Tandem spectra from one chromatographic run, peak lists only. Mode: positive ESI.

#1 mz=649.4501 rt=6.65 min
pic 125.0902 / 3, pic 131.0898 / 2, pic 145.0305 / 1, pic 183.1250 / 2, pic 187.1114 / 2, pic 195.0979 / 2, pic 204.0619 / 4, pic 272.1863 / 1, pic 284.1559 / 2, pic 304.2354 / 2, pic 334.1798 / 2, pic 337.1554 / 2, pic 339.2339 / 2, pic 371.1649 / 2, pic 398.2043 / 2, pic 467.3054 / 5, pic 468.3098 / 2, pic 649.4478 / 100

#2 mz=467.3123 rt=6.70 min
pic 99.0510 / 6, pic 107.0507 / 5, pic 133.0914 / 21, pic 134.0893 / 5, pic 137.1005 / 6, pic 149.0968 / 6, pic 150.0628 / 5, pic 161.0966 / 5, pic 177.1102 / 5, pic 205.1255 / 7, pic 229.0658 / 5, pic 309.2997 / 6, pic 352.2120 / 5, pic 376.2312 / 9, pic 427.0724 / 5, pic 449.2785 / 5, pic 465.3068 / 11, pic 467.3097 / 100

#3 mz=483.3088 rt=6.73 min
pic 161.0559 / 8, pic 163.0735 / 57, pic 201.0913 / 14, pic 260.1056 / 12, pic 283.1711 / 8, pic 283.2650 / 7, pic 309.2219 / 9, pic 325.2190 / 10, pic 340.3170 / 8, pic 341.1705 / 9, pic 423.2499 / 43, pic 424.2549 / 22, pic 437.3018 / 48, pic 438.3168 / 15, pic 451.2901 / 7, pic 465.2947 / 18, pic 466.3041 / 6, pic 483.3076 / 100

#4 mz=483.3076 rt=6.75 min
pic 161.0584 / 13, pic 163.0737 / 74, pic 164.0767 / 19, pic 201.0874 / 17, pic 263.0504 / 17, pic 283.1670 / 18, pic 309.2181 / 12, pic 319.1096 / 32, pic 326.2206 / 15, pic 341.1728 / 11, pic 375.1704 / 21, pic 395.2254 / 15, pic 423.2462 / 65, pic 424.2504 / 32, pic 437.3059 / 55, pic 438.3029 / 13, pic 465.2939 / 14, pic 483.3082 / 100

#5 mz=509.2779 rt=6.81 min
pic 121.0556 / 3, pic 170.0748 / 3, pic 176.1187 / 3, pic 177.1131 / 3, pic 203.1491 / 3, pic 209.1110 / 3, pic 259.1751 / 3, pic 284.3365 / 6, pic 360.1696 / 2, pic 363.1456 / 3, pic 453.2185 / 6, pic 454.2268 / 6, pic 455.2019 / 4, pic 466.3150 / 2, pic 467.3247 / 4, pic 468.3130 / 4, pic 507.3504 / 2, pic 509.2766 / 100

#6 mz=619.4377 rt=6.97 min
pic 287.9511 / 3, pic 289.9459 / 3, pic 290.9276 / 2, pic 291.9389 / 3, pic 331.9534 / 9, pic 351.9587 / 6, pic 373.9621 / 2, pic 393.9685 / 14, pic 413.9771 / 12, pic 415.9721 / 10, pic 455.9859 / 13, pic 457.9820 / 4, pic 475.9931 / 15, pic 477.9906 / 28, pic 540.0062 / 69, pic 541.0073 / 5, pic 558.0170 / 21, pic 619.4390 / 100

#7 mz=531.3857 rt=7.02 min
pic 251.0465 / 2, pic 307.1090 / 4, pic 308.1151 / 1, pic 349.1793 / 1, pic 363.1705 / 12, pic 419.2357 / 1, pic 475.2938 / 1, pic 531.3860 / 100

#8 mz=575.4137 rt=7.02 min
pic 95.0867 / 3, pic 129.0781 / 2, pic 133.0984 / 3, pic 155.0343 / 2, pic 179.1443 / 2, pic 215.1894 / 2, pic 283.2873 / 2, pic 284.3281 / 2, pic 298.3411 / 2, pic 363.1945 / 2, pic 364.3177 / 3, pic 393.2016 / 4, pic 393.2957 / 2, pic 410.3098 / 3, pic 519.1949 / 2, pic 519.2606 / 22, pic 520.2631 / 5, pic 575.4126 / 100

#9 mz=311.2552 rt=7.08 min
pic 107.0489 / 6, pic 119.0823 / 6, pic 132.0655 / 5, pic 149.1343 / 7, pic 165.1396 / 7, pic 193.0876 / 8, pic 193.1258 / 8, pic 227.1289 / 6, pic 238.9216 / 8, pic 245.1854 / 11, pic 282.1443 / 6, pic 293.2241 / 5, pic 296.3307 / 11, pic 309.1202 / 6, pic 309.1668 / 6, pic 311.2538 / 100

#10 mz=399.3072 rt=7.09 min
pic 102.0922 / 8, pic 125.1054 / 5, pic 142.0702 / 4, pic 147.0592 / 4, pic 147.1147 / 7, pic 149.0992 / 4, pic 173.1064 / 4, pic 184.1337 / 4, pic 202.1114 / 4, pic 217.1226 / 6, pic 281.1899 / 4, pic 297.2298 / 5, pic 299.1712 / 4, pic 311.2951 / 16, pic 356.3719 / 4, pic 396.2523 / 4, pic 397.2556 / 4, pic 399.3052 / 100

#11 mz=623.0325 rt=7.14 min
pic 287.9476 / 5, pic 289.9423 / 7, pic 331.9533 / 13, pic 351.9591 / 10, pic 353.9532 / 6, pic 373.9638 / 6, pic 393.9701 / 22, pic 413.9780 / 17, pic 415.9725 / 14, pic 455.9873 / 19, pic 457.9831 / 6, pic 475.9925 / 26, pic 477.9901 / 39, pic 540.0054 / 100, pic 541.0082 / 12, pic 558.0176 / 36, pic 559.0193 / 5, pic 623.0316 / 96

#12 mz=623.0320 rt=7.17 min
pic 269.9335 / 4, pic 287.9460 / 3, pic 289.9422 / 4, pic 291.9396 / 5, pic 331.9532 / 8, pic 351.9612 / 5, pic 393.9712 / 16, pic 413.9775 / 12, pic 415.9725 / 13, pic 455.9870 / 17, pic 457.9819 / 5, pic 475.9937 / 20, pic 477.9883 / 36, pic 478.9865 / 3, pic 540.0062 / 90, pic 541.0110 / 11, pic 558.0177 / 30, pic 623.0320 / 100

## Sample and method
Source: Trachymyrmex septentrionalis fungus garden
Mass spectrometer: maXis
Run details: method: C18 reversed phase, ESI positive, maXis Q-TOF; extract: dichloromethane:methanol 2:1; material: fungus garden
Project: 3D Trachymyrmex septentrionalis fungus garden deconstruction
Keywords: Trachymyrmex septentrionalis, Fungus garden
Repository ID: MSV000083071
